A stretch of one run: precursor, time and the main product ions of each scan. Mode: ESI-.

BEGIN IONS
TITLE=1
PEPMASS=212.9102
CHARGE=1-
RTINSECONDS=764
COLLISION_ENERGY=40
212.9104 231
192.9901 101
173.0010 40
164.9954 47
118.9228 999
116.9943 35
112.9840 31
68.9941 54
END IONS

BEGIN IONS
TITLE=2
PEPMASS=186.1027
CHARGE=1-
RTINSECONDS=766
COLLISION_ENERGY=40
186.1029 999
170.0714 171
166.9917 38
162.8117 19
158.8919 34
145.0752 26
142.8967 42
127.8881 43
126.0360 18
116.9944 45
115.9196 148
99.9244 150
97.9298 16
93.9117 18
92.9941 39
70.0610 17
61.9867 25
END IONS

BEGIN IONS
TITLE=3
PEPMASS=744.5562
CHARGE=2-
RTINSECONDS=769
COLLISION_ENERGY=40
1068.7548 31
1062.3733 27
954.1653 29
744.5554 999
619.5215 28
363.3850 24
309.2797 718
283.2643 222
281.2481 642
255.2331 460
196.0379 26
189.9233 24
140.0103 48
126.2294 24
115.0119 28
109.9947 27
END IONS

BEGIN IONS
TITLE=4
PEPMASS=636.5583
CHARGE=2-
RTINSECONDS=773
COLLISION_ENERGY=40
590.5529 999
336.3295 331
293.2860 92
171.6453 68
161.3341 65
148.2762 69
132.6606 66
118.9489 66
END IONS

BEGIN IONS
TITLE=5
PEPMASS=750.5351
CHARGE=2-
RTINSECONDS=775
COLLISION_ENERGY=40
851.6458 31
303.2335 75
158.9745 430
116.9274 35
115.9193 999
END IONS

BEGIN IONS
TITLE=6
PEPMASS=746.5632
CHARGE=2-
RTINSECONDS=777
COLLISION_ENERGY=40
1404.7028 39
1371.4456 39
884.6806 44
746.5594 999
599.1307 42
517.9200 39
327.2327 64
311.2864 53
310.2824 95
309.2762 46
285.2715 103
284.2668 272
283.2594 364
282.2516 696
281.2478 574
255.2338 126
196.0377 55
168.0424 41
146.9382 34
140.0107 60
119.0581 33
115.9190 70
END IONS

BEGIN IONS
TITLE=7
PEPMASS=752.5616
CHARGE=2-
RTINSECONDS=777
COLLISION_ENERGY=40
752.5615 763
464.3127 90
446.3057 35
305.2484 999
279.2324 56
267.2686 32
159.9742 31
158.9742 76
140.0102 55
117.9171 42
116.9191 72
115.9194 217
END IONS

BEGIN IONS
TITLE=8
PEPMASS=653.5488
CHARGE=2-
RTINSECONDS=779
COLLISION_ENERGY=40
948.8237 995
802.2872 999
370.5937 798
252.0281 902
228.6470 724
209.3293 859
120.5016 829
106.7691 870
END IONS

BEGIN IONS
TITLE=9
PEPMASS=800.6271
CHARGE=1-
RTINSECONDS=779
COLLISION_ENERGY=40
754.6281 999
592.5660 790
518.0686 129
429.4750 128
336.3298 201
285.0365 138
234.9827 115
128.9679 146
119.0333 252
113.0231 199
101.0231 243
89.0228 429
71.0122 543
59.0122 215
END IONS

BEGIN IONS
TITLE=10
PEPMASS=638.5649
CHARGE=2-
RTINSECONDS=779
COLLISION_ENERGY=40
1125.1616 69
1067.5879 72
955.0122 82
660.4481 69
631.7673 69
592.5601 999
485.4906 64
356.2288 74
337.3310 81
292.9474 63
265.3547 62
236.2105 67
216.9888 66
107.7068 58
END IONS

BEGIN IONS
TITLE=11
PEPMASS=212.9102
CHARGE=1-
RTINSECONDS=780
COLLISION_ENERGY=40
212.9106 243
192.9898 121
173.0015 36
164.9959 56
118.9229 999
116.9944 48
112.9844 44
68.9942 33
END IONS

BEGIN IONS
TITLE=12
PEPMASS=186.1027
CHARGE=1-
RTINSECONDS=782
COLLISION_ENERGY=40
186.1028 999
170.0716 221
166.9910 26
158.8916 24
145.0755 40
142.8969 36
127.8879 16
125.8429 15
119.9205 16
117.9975 24
116.9943 46
116.9186 20
115.9193 90
99.9242 45
92.9939 25
83.9017 17
END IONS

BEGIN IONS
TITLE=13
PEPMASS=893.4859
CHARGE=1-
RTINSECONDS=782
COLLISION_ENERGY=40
801.4797 248
741.7392 45
583.2343 471
581.2164 229
555.2419 82
539.2404 146
537.2288 112
476.5818 44
297.8331 36
288.9748 56
283.2658 55
281.2478 80
270.9677 53
214.0484 53
196.0370 69
194.0217 62
182.0208 66
173.0212 35
155.9019 59
152.9948 60
78.9575 999
END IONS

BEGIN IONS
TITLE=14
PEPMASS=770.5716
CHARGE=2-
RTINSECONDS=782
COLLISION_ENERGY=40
770.5704 708
309.2797 999
281.2482 579
140.0101 49
END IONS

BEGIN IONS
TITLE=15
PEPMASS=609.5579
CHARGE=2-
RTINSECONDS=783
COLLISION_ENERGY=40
1090.1368 303
725.7006 294
563.5556 999
274.4763 238
245.5600 264
238.6662 288
167.6727 275
102.5012 230
93.5117 253
END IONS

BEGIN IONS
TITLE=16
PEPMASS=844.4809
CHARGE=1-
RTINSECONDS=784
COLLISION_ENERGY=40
844.4817 900
826.4797 69
784.6462 246
784.4409 157
715.5930 63
366.1128 60
359.1591 51
337.3194 53
283.2641 175
281.2484 322
196.8944 259
179.8908 135
168.0421 121
152.9948 140
141.9591 90
115.9197 117
114.9479 54
99.9244 260
99.0833 52
91.9984 54
78.9575 999
72.9763 53
END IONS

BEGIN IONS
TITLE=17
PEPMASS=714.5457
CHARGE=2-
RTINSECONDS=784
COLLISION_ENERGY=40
1207.6803 40
1084.3728 39
1079.3619 38
714.5463 661
536.6833 33
450.3022 61
432.2823 40
418.9603 34
407.0143 34
295.2640 96
281.2481 999
267.2329 215
255.2339 41
196.0371 32
191.9525 35
140.0105 57
END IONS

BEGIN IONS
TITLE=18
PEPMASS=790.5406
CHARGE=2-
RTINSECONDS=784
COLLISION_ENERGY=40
790.5501 999
730.5799 166
522.6472 39
480.3101 130
348.2462 43
329.2495 53
327.2336 616
283.2667 500
283.2360 53
281.2497 77
255.2328 155
226.4491 31
140.0097 80
113.1257 35
END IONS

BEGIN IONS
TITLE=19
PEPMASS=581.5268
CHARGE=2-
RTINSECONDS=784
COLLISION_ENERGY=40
535.5181 999
300.1368 724
297.2898 944
192.8203 801
139.6098 894
130.7908 686
112.0547 731
END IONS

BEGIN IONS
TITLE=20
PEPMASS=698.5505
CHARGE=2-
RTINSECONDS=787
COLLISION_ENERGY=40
698.5507 264
418.3134 31
279.2326 999
END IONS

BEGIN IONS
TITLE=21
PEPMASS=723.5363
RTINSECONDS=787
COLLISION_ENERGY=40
158.9745 290
115.9193 999
END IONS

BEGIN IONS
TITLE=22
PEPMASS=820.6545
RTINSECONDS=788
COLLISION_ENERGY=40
760.6348 493
759.6294 81
758.6303 47
534.3580 45
357.2806 84
337.3120 336
329.2487 76
311.2963 35
303.2327 542
283.2643 80
259.2448 33
255.2345 70
169.0456 45
168.0423 144
140.0107 61
80.9617 103
78.9575 999
END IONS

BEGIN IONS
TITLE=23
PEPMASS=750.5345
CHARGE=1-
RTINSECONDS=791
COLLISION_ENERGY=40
514.4291 114
437.2077 121
392.7878 112
322.3208 117
303.2323 306
158.9745 159
115.9195 999
66.9843 133
END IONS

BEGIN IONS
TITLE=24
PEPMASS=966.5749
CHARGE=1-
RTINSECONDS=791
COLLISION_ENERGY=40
860.5580 276
193.9265 440
192.9283 158
158.9744 205
149.9357 875
115.9193 999
107.9249 262
93.9453 89
91.9298 756
90.9321 755
90.9220 352
89.9240 143
78.9575 422
END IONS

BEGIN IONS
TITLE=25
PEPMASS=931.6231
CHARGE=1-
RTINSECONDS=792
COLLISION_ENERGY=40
158.9744 293
116.9269 31
115.9193 999
END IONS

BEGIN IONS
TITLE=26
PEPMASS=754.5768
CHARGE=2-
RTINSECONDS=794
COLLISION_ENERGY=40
1409.9696 65
754.5781 999
466.3290 118
333.2799 130
305.2484 605
277.2164 377
200.7754 52
200.3867 62
END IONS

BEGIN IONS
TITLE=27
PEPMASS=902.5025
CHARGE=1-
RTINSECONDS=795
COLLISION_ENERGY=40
902.5020 426
884.4921 191
842.4611 144
800.5622 44
759.5350 41
576.2774 58
558.2672 245
556.2516 41
431.2933 90
295.3009 151
219.9235 48
196.8943 446
180.8994 91
179.8912 319
177.9122 47
141.9592 115
116.9272 49
115.9193 157
114.9475 84
99.9243 320
98.9475 52
78.9575 999
END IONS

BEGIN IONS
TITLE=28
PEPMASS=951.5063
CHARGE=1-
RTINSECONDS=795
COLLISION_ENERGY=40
859.4971 207
684.5026 34
595.2701 460
567.2743 184
565.2615 74
551.2803 138
549.2717 80
547.2498 45
493.3497 108
492.3494 121
295.3006 38
252.9568 41
214.9395 68
188.8990 38
187.8922 100
170.8897 31
155.9018 68
140.0103 61
139.9065 78
122.0003 34
78.9575 999
END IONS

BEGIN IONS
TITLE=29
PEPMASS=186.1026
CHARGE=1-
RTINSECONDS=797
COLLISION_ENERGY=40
186.1028 999
170.0717 143
158.8919 63
145.0764 60
142.8970 55
122.9023 33
116.9939 55
70.0626 26
END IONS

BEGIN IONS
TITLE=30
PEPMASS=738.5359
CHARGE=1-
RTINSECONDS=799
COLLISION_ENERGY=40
158.9745 235
115.9193 999
99.9244 34
END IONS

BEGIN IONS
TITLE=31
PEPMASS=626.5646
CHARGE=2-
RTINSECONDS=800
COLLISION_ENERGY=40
962.5363 113
914.4444 95
692.5674 109
580.5595 999
337.3343 90
324.3203 80
243.1558 94
185.3290 79
176.8087 86
174.5878 72
131.8159 76
END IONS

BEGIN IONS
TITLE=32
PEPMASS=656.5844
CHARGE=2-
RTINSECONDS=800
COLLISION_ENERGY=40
610.5789 999
354.3389 160
352.3231 104
336.3284 93
311.2953 189
310.3118 51
293.2850 34
255.2338 39
225.2211 40
END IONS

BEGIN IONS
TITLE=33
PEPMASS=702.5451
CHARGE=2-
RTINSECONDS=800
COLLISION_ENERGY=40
702.5459 520
464.3141 55
283.2640 124
255.2332 999
END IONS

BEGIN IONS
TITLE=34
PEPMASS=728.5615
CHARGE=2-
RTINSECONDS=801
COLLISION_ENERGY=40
728.5617 658
436.2835 55
309.2797 999
281.2486 128
255.2333 109
196.0371 35
140.0105 38
END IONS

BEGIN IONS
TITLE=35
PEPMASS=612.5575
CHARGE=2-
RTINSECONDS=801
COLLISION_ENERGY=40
929.4157 120
886.8166 122
566.5530 999
480.3006 178
341.8110 159
337.3301 117
334.8391 104
334.7990 103
308.2956 286
283.2643 122
265.2552 114
115.9186 129
107.4453 102
104.3526 101
94.5107 90
END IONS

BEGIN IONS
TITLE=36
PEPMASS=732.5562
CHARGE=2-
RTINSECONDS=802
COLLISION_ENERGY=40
732.5616 594
297.2798 258
283.2635 142
269.2483 204
255.2332 999
140.0108 41
END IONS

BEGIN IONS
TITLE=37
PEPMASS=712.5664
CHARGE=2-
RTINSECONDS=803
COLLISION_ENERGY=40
712.5657 330
450.3344 36
279.2327 999
END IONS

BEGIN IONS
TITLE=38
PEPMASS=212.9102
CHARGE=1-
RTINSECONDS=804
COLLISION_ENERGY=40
212.9106 213
192.9901 105
173.0016 45
164.9956 38
144.9898 34
118.9229 999
116.9945 49
112.9840 46
68.9941 43
END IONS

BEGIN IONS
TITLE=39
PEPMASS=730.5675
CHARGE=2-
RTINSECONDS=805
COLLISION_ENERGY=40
730.5679 999
466.3200 34
465.3176 30
448.3118 19
447.3076 18
311.2865 115
310.2827 213
309.2798 141
284.2665 27
283.2547 239
282.2516 552
281.2483 469
256.2365 17
140.0101 46
115.9191 20
END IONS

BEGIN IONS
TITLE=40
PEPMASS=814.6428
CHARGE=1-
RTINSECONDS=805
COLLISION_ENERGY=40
768.6390 999
606.5873 450
179.0552 134
119.0334 160
115.9188 143
113.0233 152
108.8955 101
101.0227 305
89.0228 437
71.0122 401
59.0122 143
END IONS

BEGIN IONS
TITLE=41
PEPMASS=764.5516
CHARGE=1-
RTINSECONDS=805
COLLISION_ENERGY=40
158.9745 252
115.9194 999
END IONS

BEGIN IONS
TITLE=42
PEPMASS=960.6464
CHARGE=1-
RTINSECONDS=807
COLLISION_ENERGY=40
952.9436 33
900.6533 239
590.4218 41
365.3430 174
327.2330 197
283.2440 36
158.9744 277
133.8623 32
115.9193 999
99.9243 40
78.9575 214
75.8922 33
END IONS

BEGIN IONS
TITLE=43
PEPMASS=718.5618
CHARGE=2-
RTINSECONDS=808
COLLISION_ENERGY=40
715.3124 161
602.1044 167
523.8367 173
389.3778 131
377.4233 165
255.2345 294
238.0889 162
236.5597 140
166.7711 134
112.9842 999
105.8755 131
103.2094 119
END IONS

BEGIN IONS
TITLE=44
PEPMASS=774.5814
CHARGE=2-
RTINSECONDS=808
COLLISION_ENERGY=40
998.1135 53
613.2776 51
584.0599 48
327.2334 999
283.2425 215
255.2330 92
230.7531 43
229.1957 60
184.9612 42
168.0416 117
140.0102 73
126.3161 46
123.5543 41
110.4194 45
END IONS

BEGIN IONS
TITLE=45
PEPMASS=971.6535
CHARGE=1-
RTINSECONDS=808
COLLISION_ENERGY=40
158.9744 330
116.9273 40
115.9193 999
END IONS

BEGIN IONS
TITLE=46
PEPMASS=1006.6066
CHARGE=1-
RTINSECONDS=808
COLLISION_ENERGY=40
911.8076 72
900.5708 279
821.3680 60
616.3458 146
193.9262 676
192.9286 346
149.9357 812
147.9198 130
146.9219 97
109.9407 203
108.9325 64
107.9248 264
93.9455 164
91.9299 787
90.9320 999
90.9225 497
89.9241 162
78.9575 563
END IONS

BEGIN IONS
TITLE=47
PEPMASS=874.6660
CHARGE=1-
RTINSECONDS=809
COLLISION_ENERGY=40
797.6636 74
779.5692 33
744.3175 31
374.7383 38
78.9574 123
61.9868 999
END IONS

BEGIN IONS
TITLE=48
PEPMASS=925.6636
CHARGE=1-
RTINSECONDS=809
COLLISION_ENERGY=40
907.5610 91
797.6548 92
639.2509 80
112.9843 999
111.9919 70
78.9574 150
68.9940 191
END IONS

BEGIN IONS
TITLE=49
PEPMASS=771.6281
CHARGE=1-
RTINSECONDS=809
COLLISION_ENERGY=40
168.0422 206
78.9575 999
END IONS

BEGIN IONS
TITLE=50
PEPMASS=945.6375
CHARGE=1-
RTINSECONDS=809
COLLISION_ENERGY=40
158.9744 299
116.9274 38
115.9193 999
END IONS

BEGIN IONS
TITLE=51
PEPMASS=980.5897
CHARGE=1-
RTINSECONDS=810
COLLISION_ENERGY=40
874.5642 280
590.3276 134
547.9544 53
420.1930 50
416.7982 50
352.0610 47
308.8817 50
252.7182 47
193.9260 589
192.9282 303
149.9357 920
147.9209 99
146.9217 89
109.9406 245
107.9249 301
105.9190 64
93.9455 132
91.9299 815
90.9320 999
90.9223 445
89.9243 182
78.9575 587
END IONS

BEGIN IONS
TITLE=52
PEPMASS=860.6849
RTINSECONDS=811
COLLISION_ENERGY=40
800.6227 759
337.3123 133
309.2799 999
283.2643 370
281.2493 37
255.2338 162
168.0422 116
80.9616 42
78.9575 528
END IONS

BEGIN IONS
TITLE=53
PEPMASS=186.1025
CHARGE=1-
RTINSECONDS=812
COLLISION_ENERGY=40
186.1027 999
170.0712 207
166.9909 38
158.8924 64
153.8290 37
145.0755 69
142.8970 97
116.9945 69
92.9944 47
89.9993 37
70.0623 50
55.0153 32
END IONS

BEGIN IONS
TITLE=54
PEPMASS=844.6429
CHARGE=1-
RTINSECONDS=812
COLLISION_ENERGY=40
809.1186 85
784.6306 999
649.3872 82
536.1768 81
522.3978 96
459.4721 91
433.3133 87
296.1987 97
279.2330 973
168.0423 115
78.9576 644
59.0588 77
END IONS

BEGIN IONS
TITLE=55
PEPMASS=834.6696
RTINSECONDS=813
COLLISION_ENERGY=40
774.6249 771
773.6490 62
772.6444 32
311.2950 155
283.2641 999
255.2334 219
168.0421 143
80.9617 104
78.9575 811
END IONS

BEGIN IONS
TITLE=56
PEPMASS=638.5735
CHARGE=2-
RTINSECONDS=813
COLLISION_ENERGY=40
861.5605 71
753.3478 63
712.7638 59
592.5677 999
588.3023 65
515.0696 61
467.2950 61
336.3281 204
293.2831 68
237.2235 75
END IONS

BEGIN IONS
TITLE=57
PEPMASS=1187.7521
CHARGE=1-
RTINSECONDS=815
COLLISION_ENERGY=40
1187.7523 895
753.5115 37
697.4836 341
695.4695 43
435.2518 41
433.2368 404
415.2265 130
281.2482 175
279.2326 431
171.0050 32
152.9946 999
96.9679 67
END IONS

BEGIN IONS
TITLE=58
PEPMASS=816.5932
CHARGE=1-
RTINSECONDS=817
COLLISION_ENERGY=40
816.5989 199
506.3605 78
337.3114 60
327.2334 471
283.2430 128
158.9747 318
138.0023 62
115.9194 999
102.9846 61
78.9574 255
60.0221 50
END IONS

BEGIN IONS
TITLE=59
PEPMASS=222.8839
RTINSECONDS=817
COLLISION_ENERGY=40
222.8840 138
203.0117 103
202.9934 431
183.0032 134
182.9870 465
174.9989 97
162.9995 99
158.9872 239
155.0103 81
154.9914 351
139.0167 83
135.0048 139
128.9940 75
120.9167 70
119.0100 83
116.9945 701
111.0038 91
100.9447 831
98.9477 999
92.9942 548
68.9940 168
59.0567 64
END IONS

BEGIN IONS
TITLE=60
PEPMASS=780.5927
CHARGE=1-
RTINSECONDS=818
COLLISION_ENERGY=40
780.5938 524
702.1648 44
657.4473 57
494.3608 123
361.3131 57
360.8091 60
333.2817 258
303.2329 999
279.2333 323
140.0104 67
115.9195 73
110.1413 38
78.9576 366
68.9376 45
61.0697 46
59.0124 52
END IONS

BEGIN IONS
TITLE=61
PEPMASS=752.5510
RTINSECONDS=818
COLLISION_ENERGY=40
158.9745 238
115.9193 999
99.9243 33
END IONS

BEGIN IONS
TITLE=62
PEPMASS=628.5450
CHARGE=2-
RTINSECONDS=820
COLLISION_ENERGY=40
909.5310 859
628.5387 999
605.1513 865
554.9670 791
266.7437 751
236.4792 823
150.1210 795
134.2014 704
112.7848 776
96.6590 648
END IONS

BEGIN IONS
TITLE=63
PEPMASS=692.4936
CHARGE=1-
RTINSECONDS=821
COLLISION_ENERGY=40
692.4966 101
677.2453 39
644.4671 52
452.7296 45
436.2543 120
253.7134 39
116.9272 68
115.9193 999
99.9240 60
98.9475 65
96.9663 30
93.8623 34
END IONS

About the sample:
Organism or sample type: Mus musculus
Acquired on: Thermo Q Exactive Plus Orbitrap
Material: heart
Genotype: Fgf21 floxed control (wild type)
Treatment: transverse aortic constriction
Method: negative ion mode, reversed phase C18
Time: 3 days post-surgery
This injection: sample source: Heart
Study: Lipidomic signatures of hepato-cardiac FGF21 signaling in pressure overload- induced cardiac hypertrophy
